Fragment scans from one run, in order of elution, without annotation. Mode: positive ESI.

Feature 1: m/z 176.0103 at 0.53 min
74.9248:0.101;76.9975:0.256;79.0185:0.062;86.0023:0.536;86.9921:0.030;92.9796:0.033;95.0092:1.000;95.9988:0.174;96.9849:0.095;104.0115:0.064;105.0112:0.067;116.0037:0.218;119.1194:0.045;125.0122:0.126;126.0013:0.078;134.9779:0.066;146.0074:0.287

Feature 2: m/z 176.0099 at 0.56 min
79.0195:0.039;86.0016:0.201;86.9920:0.055;87.0575:0.032;95.0090:1.000;104.0148:0.188;107.0015:0.071;107.9871:0.023;116.0089:0.300;117.0983:0.026;118.9490:0.026;125.0110:0.226;137.0028:0.030

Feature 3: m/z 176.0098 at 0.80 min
77.9882:0.116;86.0041:0.067;86.9924:0.070;91.9807:0.077;95.0084:1.000;95.9917:0.062;100.9802:0.067;104.0135:0.651;105.0138:0.076;109.9873:0.102;116.0099:0.180;130.0682:0.044;146.0100:0.038

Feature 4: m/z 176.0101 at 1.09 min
77.0484:0.040;86.0018:0.280;86.9945:0.090;89.8982:0.045;94.9610:0.033;95.0091:1.000;95.9836:0.057;95.9993:0.204;104.0146:0.297;116.0061:0.337;134.9765:0.059;137.0020:0.060;141.0916:0.060;146.0099:0.065

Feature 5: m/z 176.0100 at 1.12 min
77.9868:0.136;86.0045:0.282;86.9936:0.054;95.0098:1.000;104.0140:0.421;105.0162:0.067;108.9951:0.057;109.9938:0.073;116.0061:0.359;118.0030:0.079;120.9680:0.037;125.0111:0.083;146.0082:0.066

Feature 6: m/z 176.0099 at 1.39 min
86.9955:0.550;95.0085:1.000;104.0015:0.247;107.0010:0.120;116.0030:0.054;118.0023:0.179;120.9630:0.099;125.0102:0.377;146.0072:0.553

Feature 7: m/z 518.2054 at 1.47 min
85.0261:0.058;91.0542:1.000;92.0555:0.028;97.0283:0.164;105.0324:0.175;106.0371:0.044;109.0279:0.042;117.0661:0.022;129.0644:0.021;131.0484:0.064;139.0052:0.020;141.0691:0.085;145.0625:0.029;157.0671:0.032;169.0633:0.065;187.0763:0.029;197.0583:0.252;214.0633:0.021;215.0704:0.641;216.0734:0.124;219.0474:0.023;233.0801:0.535;234.0870:0.114;235.0853:0.023;251.0901:0.072;252.0880:0.031;268.1199:0.196;270.0664:0.041

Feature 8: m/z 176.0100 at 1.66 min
86.0041:0.588;87.0042:0.101;90.0006:0.055;92.0624:0.044;95.0089:1.000;95.0560:0.079;104.0122:0.297;116.0052:0.214;116.9703:0.056;146.0066:0.212;152.0024:0.046;152.0253:0.065

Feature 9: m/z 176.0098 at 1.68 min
76.9984:0.145;86.0037:0.771;95.0091:1.000;95.9960:0.057;99.9325:0.036;102.9526:0.056;104.0167:0.269;107.0015:0.073;116.0060:0.537;118.9947:0.170;125.0096:0.144;134.9792:0.057;146.0013:0.067

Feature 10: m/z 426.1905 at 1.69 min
70.0662:0.264;91.0596:0.210;101.9474:0.084;113.0700:0.347;116.9848:0.082;121.0624:0.217;125.0769:0.101;141.1032:0.081;155.0827:0.348;156.1041:0.137;159.0761:0.091;171.0791:0.167;172.0729:0.128;173.0606:0.110;191.2023:0.091;201.0892:0.139;211.0771:0.329;212.0583:0.092;222.0797:0.083;229.0810:0.493;243.0992:0.157;268.1215:0.213;271.0857:0.164;287.1497:0.136;305.1351:0.089;313.1223:0.229;320.1568:0.092;330.1478:0.090;331.1318:0.130;345.1487:0.135;349.1350:0.154;366.1739:0.098;391.1466:0.128;409.1588:1.000;410.1699:0.226;426.1888:0.324

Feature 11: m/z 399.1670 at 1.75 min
83.0468:0.069;93.0687:0.121;99.0445:0.123;108.0589:0.075;111.0082:0.098;112.0560:0.085;121.0651:1.000;123.0445:0.096;124.0831:0.133;139.0395:0.116;139.0759:0.089;149.0607:0.350;151.0772:0.107;153.0574:0.094;159.0848:0.073;167.0708:0.670;169.0453:0.158;169.0587:0.145;173.0499:0.083;173.0970:0.141;177.0515:0.151;179.0730:0.077;195.0664:0.980;196.0740:0.133;199.0336:0.065;201.0460:0.079;205.0723:0.068;235.0975:0.189;247.1560:0.064;259.1024:0.093;264.0875:0.092;265.1091:0.207;281.1233:0.088;282.1037:0.118;295.1252:0.555;363.1523:0.148

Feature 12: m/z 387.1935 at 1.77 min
74.9304:0.087;91.0507:0.060;105.0690:0.053;107.0477:0.044;116.0728:0.044;120.0430:0.189;120.0815:0.102;130.0693:0.118;131.0622:0.082;146.0968:0.075;148.0400:0.084;148.0741:0.184;148.1171:0.055;152.9450:0.083;153.1054:0.039;154.9854:0.077;158.0614:0.099;159.0000:0.042;162.0549:0.055;162.0909:0.039;170.9547:0.161;174.0899:0.134;188.9663:0.184;194.1153:0.090;206.1211:0.075;212.1304:0.118;224.0827:0.057;224.1301:1.000;225.1400:0.142;226.1472:0.057;230.9629:0.050;248.9734:0.041;353.1925:0.098;359.1997:0.358;369.1835:0.132;387.1971:0.720

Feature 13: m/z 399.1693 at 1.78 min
81.0333:0.080;88.0095:0.129;91.0502:0.143;92.0587:0.078;93.0692:0.222;99.0451:0.331;108.0559:0.089;113.0621:0.114;119.0625:0.082;121.0658:0.453;122.0715:0.147;131.0540:0.107;131.0848:0.174;135.0415:0.145;139.0708:0.081;147.0453:0.086;149.0607:1.000;150.0674:0.155;151.0760:0.119;153.0556:0.146;159.0779:0.128;167.0718:0.678;177.0520:0.084;179.0766:0.109;192.0874:0.144;195.0679:0.908;196.0737:0.347;198.0858:0.111;203.0778:0.086;221.1210:0.078;222.0890:0.079;245.0784:0.153;264.1043:0.132;265.1065:0.193;295.1191:0.368;363.1484:0.122

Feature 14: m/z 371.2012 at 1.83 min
74.9300:0.035;115.0529:0.030;117.0595:0.040;118.0659:0.045;120.0448:0.075;133.0484:0.040;136.9305:0.035;138.0867:0.032;142.0655:0.088;146.0555:0.062;152.1006:0.032;160.0775:0.145;161.0725:0.055;164.1057:0.028;178.0862:0.035;183.0916:0.033;199.0103:0.042;212.1330:0.041;214.9397:0.030;232.9604:0.030;253.1674:0.029;256.1171:0.045;279.1526:0.023;294.1638:0.023;341.1275:0.032;350.1649:0.023;351.1710:0.041;353.1963:0.118;355.1903:0.028;371.1988:1.000

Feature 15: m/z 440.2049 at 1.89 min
70.0640:0.238;71.0601:0.060;79.0181:0.059;91.0466:0.050;103.0385:0.051;113.0713:0.218;114.0559:0.139;121.0669:0.059;122.0614:0.244;123.0555:0.052;143.0810:0.049;157.0948:0.075;158.0858:0.052;159.0771:0.078;169.0609:0.052;174.0573:0.051;182.0781:0.109;186.1218:0.059;197.0907:0.056;200.0900:0.082;211.0735:0.175;225.0854:0.083;228.0998:0.052;229.0921:0.053;234.0869:0.056;243.0980:0.354;268.1221:0.075;282.1352:0.125;285.1098:0.059;303.1238:0.084;309.1696:0.055;349.1372:0.057;363.6993:0.053;377.1670:0.161;423.1767:1.000;440.2015:0.369

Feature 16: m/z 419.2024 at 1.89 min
117.0675:0.023;144.0809:0.732;145.0851:0.075;198.1142:0.145;210.1101:0.030;341.1879:1.000;342.1921:0.157

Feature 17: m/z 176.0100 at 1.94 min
77.9869:0.079;86.0039:0.230;95.0087:1.000;96.0015:0.087;102.9560:0.036;104.0134:0.546;105.0145:0.048;108.9967:0.064;116.0062:0.215;125.0122:0.223;125.1335:0.065

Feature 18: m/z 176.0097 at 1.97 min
77.9909:0.066;86.0155:0.066;95.0098:1.000;95.9992:0.159;97.0085:0.045;99.0071:0.042;104.0147:0.434;105.0106:0.048;113.0202:0.063;116.0062:0.377;117.9978:0.043;125.0110:0.127;137.0015:0.040;146.0069:0.143

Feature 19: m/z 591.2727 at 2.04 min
144.0812:0.492;145.0832:0.039;198.1147:0.123;210.1146:0.025;341.1890:1.000;342.1941:0.129

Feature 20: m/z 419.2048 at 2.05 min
143.0731:0.024;144.0815:0.883;145.0834:0.063;180.1021:0.027;198.1125:0.159;210.1143:0.033;254.1422:0.057;294.1454:0.025;341.1878:1.000;342.1932:0.169

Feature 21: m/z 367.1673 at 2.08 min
144.0661:0.038;158.0616:0.037;169.0790:0.035;179.0344:0.036;182.0834:0.102;218.0972:0.070;219.0941:0.167;221.1136:0.048;233.1053:0.077;235.0860:0.064;247.1190:0.073;248.1389:0.043;260.0974:0.077;271.1270:0.033;272.1245:0.095;273.1416:0.087;279.1193:0.058;289.1279:0.073;291.0854:0.033;291.1123:0.081;292.1200:0.146;293.1296:0.077;305.1373:0.060;307.1460:0.108;308.1525:0.109;315.1323:0.043;317.1330:0.052;318.1257:0.034;328.9784:0.047;331.1418:0.071;335.1415:0.141;349.0772:0.038;349.1458:0.160;350.1589:0.063;351.1855:0.036;367.1676:1.000

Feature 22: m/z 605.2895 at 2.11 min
144.0806:0.426;145.0855:0.035;212.1287:0.125;224.1292:0.023;355.2038:1.000;356.2074:0.182

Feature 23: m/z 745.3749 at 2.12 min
144.0808:0.200;212.1280:0.098;355.2037:1.000;356.2070:0.164

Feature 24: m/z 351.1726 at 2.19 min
117.0637:0.014;142.0632:0.014;144.0818:0.050;156.0795:0.052;167.0745:0.013;168.0784:0.013;169.0742:0.022;181.0787:0.026;182.0849:0.082;183.0882:0.061;185.1084:0.019;196.0969:0.013;197.1056:0.139;198.0834:0.016;198.1136:0.046;206.0929:0.013;207.1675:0.016;219.0915:0.038;220.1002:0.029;221.0732:0.013;221.1089:0.044;223.1160:0.015;233.1061:0.015;235.1289:0.069;236.1255:0.020;247.1230:0.018;249.1349:0.016;275.1510:0.032;277.1376:0.054;291.1536:0.015;319.1469:0.144;320.1452:0.022;321.1566:0.026;333.1640:0.035;335.1783:0.018;351.1722:1.000

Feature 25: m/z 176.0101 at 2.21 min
76.9982:0.044;86.0013:0.234;86.9949:0.201;95.0092:1.000;95.9978:0.066;97.8915:0.047;104.0136:0.511;105.0020:0.045;107.9994:0.049;116.0039:0.450;118.0008:0.052;125.0100:0.123;146.0061:0.032

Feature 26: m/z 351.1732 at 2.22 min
91.0532:0.037;113.0589:0.015;142.0619:0.021;144.0802:0.029;155.0707:0.027;156.0793:0.020;168.0805:0.032;170.0803:0.020;181.0769:0.039;182.0835:0.047;183.0925:0.081;195.0895:0.021;197.1067:0.169;198.1156:0.064;206.0897:0.024;207.0999:0.064;221.1089:0.065;222.1134:0.029;234.1129:0.035;235.1232:0.074;236.1291:0.023;247.1242:0.015;249.1288:0.018;259.1289:0.015;275.1546:0.019;276.1646:0.017;277.1330:0.044;277.1677:0.016;291.1513:0.034;319.1427:0.152;320.1502:0.064;321.1589:0.040;333.1565:0.043;334.1625:0.018;335.1732:0.039;351.1705:1.000

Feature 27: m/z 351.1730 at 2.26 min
144.0791:0.021;156.0818:0.037;157.0893:0.017;168.0814:0.043;169.0769:0.034;170.0938:0.032;182.0841:0.091;183.0918:0.051;195.0913:0.032;196.1035:0.016;197.1066:0.218;198.1152:0.082;206.0815:0.013;207.0929:0.088;208.0968:0.024;219.0915:0.035;220.1017:0.014;221.1081:0.124;223.1237:0.015;233.1056:0.037;234.1133:0.022;235.1234:0.070;236.1273:0.017;275.1568:0.032;277.1302:0.047;277.1677:0.017;279.1118:0.023;279.1492:0.023;291.1464:0.032;307.1414:0.020;319.1450:0.226;320.1487:0.034;321.1629:0.072;333.1623:0.029;335.1795:0.020;351.1704:1.000

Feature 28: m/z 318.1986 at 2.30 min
84.9584:1.000;102.9679:0.436;108.9607:0.068;119.0601:0.069;120.9789:0.068;134.9494:0.051;144.1562:0.031;147.8514:0.048;147.9498:0.128;152.9889:0.110;157.0747:0.051;158.0833:0.110;159.0816:0.027;161.1079:0.247;162.9480:0.080;162.9742:0.510;169.0713:0.043;171.0015:0.114;172.9921:0.089;173.1079:0.270;180.9835:0.922;182.1053:0.043;182.9949:0.100;184.9913:0.059;198.9469:0.063;198.9959:0.265;205.0928:0.030;240.9826:0.158;257.1111:0.034;261.1269:0.045;272.1150:0.048;286.1093:0.046

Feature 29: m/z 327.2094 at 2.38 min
105.0681:0.257;107.0734:0.197;118.0677:0.196;129.0685:0.476;130.0643:0.352;134.0981:0.286;135.1030:0.186;136.1102:0.260;137.0848:0.196;144.0801:1.000;145.0807:0.247;152.1051:0.424;153.1111:0.258;155.8874:0.245;156.0794:0.228;158.0930:0.205;160.1114:0.274;165.9814:0.195;168.0795:0.211;169.0880:0.230;170.0944:0.343;180.0795:0.266;181.0877:0.321;182.0952:0.352;188.9256:0.296;206.0965:0.321;208.1079:0.217;219.1094:0.243;221.1082:0.223;236.1290:0.190;247.1222:0.217;248.9344:0.245;262.1440:0.188;278.1528:0.392;291.1920:0.286;309.1958:0.671

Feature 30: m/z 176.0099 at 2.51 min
77.0030:0.062;77.9856:0.084;85.9994:0.142;86.9912:0.054;87.0139:0.033;95.0096:1.000;95.9928:0.154;99.0051:0.042;104.0139:0.495;105.0165:0.059;108.0107:0.039;108.9939:0.052;109.9871:0.051;111.8425:0.054;116.0081:0.080;116.9958:0.098;118.9493:0.097;146.0056:0.061;152.9828:0.035

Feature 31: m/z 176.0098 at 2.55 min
76.9987:0.054;86.0031:0.267;86.9925:0.133;95.0101:1.000;95.0715:0.046;95.9987:0.103;104.0148:0.582;107.0002:0.060;116.0058:0.271;116.1323:0.034;122.0085:0.037;125.0106:0.182;146.0108:0.123

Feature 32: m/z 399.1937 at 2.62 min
123.0407:0.069;155.0728:0.105;160.0850:0.094;162.0925:0.300;166.0847:0.097;178.0878:0.095;186.0878:0.148;188.0660:0.068;190.0921:0.111;199.0867:0.245;200.0958:0.171;207.0526:0.084;223.0900:0.127;227.1228:0.163;235.0962:0.083;238.1151:0.174;239.1206:0.098;240.1189:0.114;251.1158:0.176;252.1363:0.120;253.1364:0.501;254.1418:0.230;267.1139:0.088;279.1523:0.203;280.1920:0.076;281.0702:0.092;281.1640:0.292;282.1707:0.100;323.1880:0.170;349.1693:0.075;353.1635:0.114;367.1706:0.944;381.1798:0.546;382.1885:1.000;383.1909:0.156;399.1917:0.211

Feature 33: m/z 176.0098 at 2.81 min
70.9816:0.035;74.9723:0.043;76.9967:0.132;77.9882:0.115;86.0033:0.370;86.9907:0.186;89.9243:0.050;90.9811:0.043;94.9884:0.061;95.0094:1.000;95.9997:0.307;102.9574:0.025;104.0142:0.837;107.0007:0.194;116.0034:0.264;117.0028:0.066;117.9962:0.061;118.9923:0.060;125.0120:0.195;146.0059:0.137

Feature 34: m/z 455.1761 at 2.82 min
83.0488:0.031;160.0514:0.158;161.0562:0.023;175.0329:0.024;187.0380:0.026;189.0557:0.023;191.0346:0.259;192.0395:0.028;205.0483:0.120;206.0584:0.101;219.0649:0.253;220.0686:0.034;231.1002:0.021;377.1608:1.000;378.1249:0.021;378.1649:0.217

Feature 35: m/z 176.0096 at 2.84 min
75.9943:0.052;76.9978:0.029;86.0032:0.342;95.0092:1.000;95.9992:0.114;99.0058:0.048;104.0149:0.391;106.0330:0.021;107.9935:0.078;115.9848:0.034;116.0063:0.213;118.9924:0.102;120.9635:0.048;125.0118:0.082;136.9556:0.037

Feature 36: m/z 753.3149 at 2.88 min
83.0483:0.070;160.0526:0.034;191.0335:0.082;205.0491:0.096;206.0576:0.099;219.0653:0.153;259.0972:0.151;301.1092:0.056;359.1508:0.027;377.1609:1.000;378.1642:0.149;379.1751:0.209

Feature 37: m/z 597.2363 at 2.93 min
160.0522:0.049;191.0341:0.097;205.0494:0.078;206.0578:0.103;219.0654:0.290;220.0691:0.028;379.1764:1.000;380.1794:0.165

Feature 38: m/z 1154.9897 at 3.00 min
85.0638:0.068;177.0432:0.065;189.0557:0.089;195.0534:0.099;205.0510:0.314;219.0663:0.885;220.0695:0.123;259.0970:0.288;303.1248:0.145;311.0432:0.084;340.1061:0.145;360.1234:0.053;369.1331:0.074;377.0934:0.185;379.1772:0.105;380.1826:0.073;395.1031:0.145;398.1505:0.367;398.6540:0.229;399.1503:0.082;401.1593:1.000;402.1600:0.092;417.1240:0.098;435.1359:0.222;436.1372:0.076;519.1911:0.075;536.2017:0.121;536.7006:0.065;537.2009:0.117;577.1425:0.149;578.1458:0.061;587.2368:0.910;587.7408:0.588;588.2401:0.194;776.3179:0.101;776.8207:0.087

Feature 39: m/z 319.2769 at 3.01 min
84.9578:0.102;93.0583:0.107;94.0633:0.031;102.9692:0.026;122.0617:0.019;130.0643:0.029;132.0794:0.026;133.0861:0.017;134.0582:0.016;135.0564:0.030;136.0614:0.023;149.0689:0.043;161.0907:0.021;162.0344:0.016;162.9742:0.050;164.1437:0.087;180.1397:0.049;180.9836:0.072;190.1224:0.075;198.9955:0.038;207.1505:0.094;208.1535:0.028;240.9892:0.021;263.2138:0.775;264.2160:0.115;319.2759:1.000

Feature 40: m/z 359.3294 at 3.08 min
83.0484:0.101;101.9333:0.146;116.1048:0.607;122.0359:0.044;149.0905:0.060;156.0909:0.059;180.1337:0.087;219.0188:0.071;219.0721:0.199;221.0703:0.166;226.2124:0.069;236.2056:0.065;244.2292:1.000;245.2274:0.061;264.1960:0.099;324.1590:0.077;343.2634:0.085;359.3286:0.423

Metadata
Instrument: Maxis II HD Bruker q-TOF
Run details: material: 1,4-dihydroxyanthracene-9,10-dione; run type: standard
Title: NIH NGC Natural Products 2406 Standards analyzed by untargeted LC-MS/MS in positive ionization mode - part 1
